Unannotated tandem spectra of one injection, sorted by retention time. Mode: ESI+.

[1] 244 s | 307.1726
m/z  int (%)
185.1361  100
186.1395  6
307.1718  83

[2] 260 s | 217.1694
m/z  int (%)
175.0756  1
175.0873  1
175.1107  1
189.0546  1
189.0898  1
189.1264  1
199.0732  1
199.1113  1
217.1699  100

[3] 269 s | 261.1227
m/z  int (%)
149.0230  100

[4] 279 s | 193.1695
m/z  int (%)
192.0807  6
193.0490  5
193.0733  24
193.0889  68
193.1695  100

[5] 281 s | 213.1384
m/z  int (%)
149.1316  1
153.0909  1
185.0594  1
185.0951  1
213.1381  100

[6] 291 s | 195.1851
m/z  int (%)
121.0646  1
135.0802  2
135.1166  1
137.0595  1
149.0594  1
149.0958  2
153.0905  1
165.0872  1
177.0545  1
177.0904  2
177.1268  1
195.1850  100

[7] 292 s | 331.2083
m/z  int (%)
330.1973  2
331.1734  12
331.2080  100

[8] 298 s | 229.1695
m/z  int (%)
228.0806  1
229.0496  2
229.0868  3
229.1416  16
229.1696  100

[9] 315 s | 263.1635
m/z  int (%)
147.0800  10
161.1321  8
203.1424  12
205.1218  6
217.1582  55
221.1530  6
245.1206  5
245.1530  100

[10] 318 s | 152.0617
m/z  int (%)
103.0540  1
104.0572  1
127.0546  1
128.0572  1
145.0647  1
146.0679  2
152.0618  100

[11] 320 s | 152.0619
m/z  int (%)
103.0540  1
127.0543  1
145.0646  1
146.0680  1
150.0464  1
152.0618  100

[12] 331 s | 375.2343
m/z  int (%)
374.1828  1
374.2252  1
375.1889  21
375.2331  100

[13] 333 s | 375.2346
m/z  int (%)
374.1795  1
374.2233  2
375.1875  49
375.2328  100

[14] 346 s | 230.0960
m/z  int (%)
213.0600  1
230.0970  100

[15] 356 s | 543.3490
m/z  int (%)
462.2703  7
479.2967  37
480.2999  13
499.3593  4
511.3228  100
512.3257  38
543.3489  77

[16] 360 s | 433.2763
m/z  int (%)
432.2643  38
433.2759  100

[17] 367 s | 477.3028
m/z  int (%)
476.2903  14
477.3026  100

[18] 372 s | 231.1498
m/z  int (%)
96.0805  5
119.0489  100
231.1507  60

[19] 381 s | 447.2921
m/z  int (%)
121.0645  50
401.2507  100

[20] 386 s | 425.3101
m/z  int (%)
424.1149  7
425.0996  11
425.1718  23
425.2121  100
425.2496  25

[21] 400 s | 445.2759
m/z  int (%)
445.2764  100

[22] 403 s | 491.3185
m/z  int (%)
459.2526  1
491.3193  100

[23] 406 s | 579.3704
m/z  int (%)
578.3581  17
579.3697  100

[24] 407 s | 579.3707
m/z  int (%)
104.1065  1
184.0730  3
579.3702  100

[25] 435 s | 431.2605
m/z  int (%)
431.2603  100

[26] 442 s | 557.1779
m/z  int (%)
135.0793  5
167.0673  6
229.1387  11
279.0923  100
322.0145  4
331.2029  4
351.1413  66
377.1207  93
495.2509  7
515.1571  4
525.1845  22

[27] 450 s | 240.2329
m/z  int (%)
117.0689  1
183.1736  1
208.0749  1
222.0905  1
240.2315  100

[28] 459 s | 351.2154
m/z  int (%)
59.0495  3
107.0848  3
135.1162  2
139.1112  3
149.0957  2
151.0744  2
165.0882  2
167.1063  17
230.1531  4
243.2097  6
287.2001  20
289.2152  3
305.2093  4
309.1123  3
313.1971  3
315.1942  3
319.1488  2
323.1281  4
333.1133  3
333.1496  2
333.2040  10
351.2125  100

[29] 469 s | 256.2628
m/z  int (%)
256.2629  100

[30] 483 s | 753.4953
m/z  int (%)
753.4947  100

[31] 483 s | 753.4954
m/z  int (%)
753.4953  100

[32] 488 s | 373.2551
m/z  int (%)
372.2435  38
373.2000  8
373.2549  100

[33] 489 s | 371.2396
m/z  int (%)
371.2033  100
371.2391  49

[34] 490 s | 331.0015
m/z  int (%)
203.1071  72
285.1852  69
313.1801  100

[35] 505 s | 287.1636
m/z  int (%)
159.0800  86
171.0800  6
185.0956  6
241.1582  19
287.1654  100

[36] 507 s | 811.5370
m/z  int (%)
811.5360  100
811.6664  3

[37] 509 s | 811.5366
m/z  int (%)
811.5356  100
811.7233  3

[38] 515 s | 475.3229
m/z  int (%)
474.3110  14
475.3230  100

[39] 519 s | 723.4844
m/z  int (%)
723.4849  100

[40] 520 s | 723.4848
m/z  int (%)
723.4843  100

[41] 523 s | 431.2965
m/z  int (%)
430.2850  63
431.2962  100

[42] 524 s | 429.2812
m/z  int (%)
429.2809  100

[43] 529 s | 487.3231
m/z  int (%)
445.2769  1
487.3233  100

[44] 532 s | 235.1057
m/z  int (%)
111.0535  22
151.0389  54
152.0422  3
235.1060  100

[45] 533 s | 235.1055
m/z  int (%)
111.0533  17
151.0388  46
235.1057  100

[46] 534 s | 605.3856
m/z  int (%)
605.3853  100

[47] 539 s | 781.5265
m/z  int (%)
114.8636  1
781.5264  100

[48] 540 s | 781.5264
m/z  int (%)
781.5259  100

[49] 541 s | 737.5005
m/z  int (%)
737.5005  100

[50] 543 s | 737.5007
m/z  int (%)
737.5006  100

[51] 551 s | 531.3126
m/z  int (%)
343.1712  1
531.3090  100

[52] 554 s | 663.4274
m/z  int (%)
663.4277  100

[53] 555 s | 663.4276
m/z  int (%)
663.4274  100

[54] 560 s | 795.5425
m/z  int (%)
795.5417  100
795.6686  4
795.7240  3

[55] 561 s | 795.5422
m/z  int (%)
795.5420  100
795.6694  3
795.7242  3

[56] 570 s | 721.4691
m/z  int (%)
650.4149  1
721.4691  100

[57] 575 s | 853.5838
m/z  int (%)
853.5833  100
853.7231  3
853.7875  3

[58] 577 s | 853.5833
m/z  int (%)
853.5830  100
853.7866  3

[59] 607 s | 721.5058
m/z  int (%)
721.5052  100

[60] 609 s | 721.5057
m/z  int (%)
721.5059  100

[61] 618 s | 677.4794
m/z  int (%)
677.4796  100

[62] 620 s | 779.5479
m/z  int (%)
779.5476  100

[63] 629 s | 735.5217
m/z  int (%)
735.5215  100

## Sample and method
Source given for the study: environmental samples
Instrument: LTQ Orbitrap Elite
Study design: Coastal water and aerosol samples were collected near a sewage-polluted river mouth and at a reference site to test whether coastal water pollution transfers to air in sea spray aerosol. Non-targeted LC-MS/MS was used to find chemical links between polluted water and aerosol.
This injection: material: sea spray aerosol on filter
Project: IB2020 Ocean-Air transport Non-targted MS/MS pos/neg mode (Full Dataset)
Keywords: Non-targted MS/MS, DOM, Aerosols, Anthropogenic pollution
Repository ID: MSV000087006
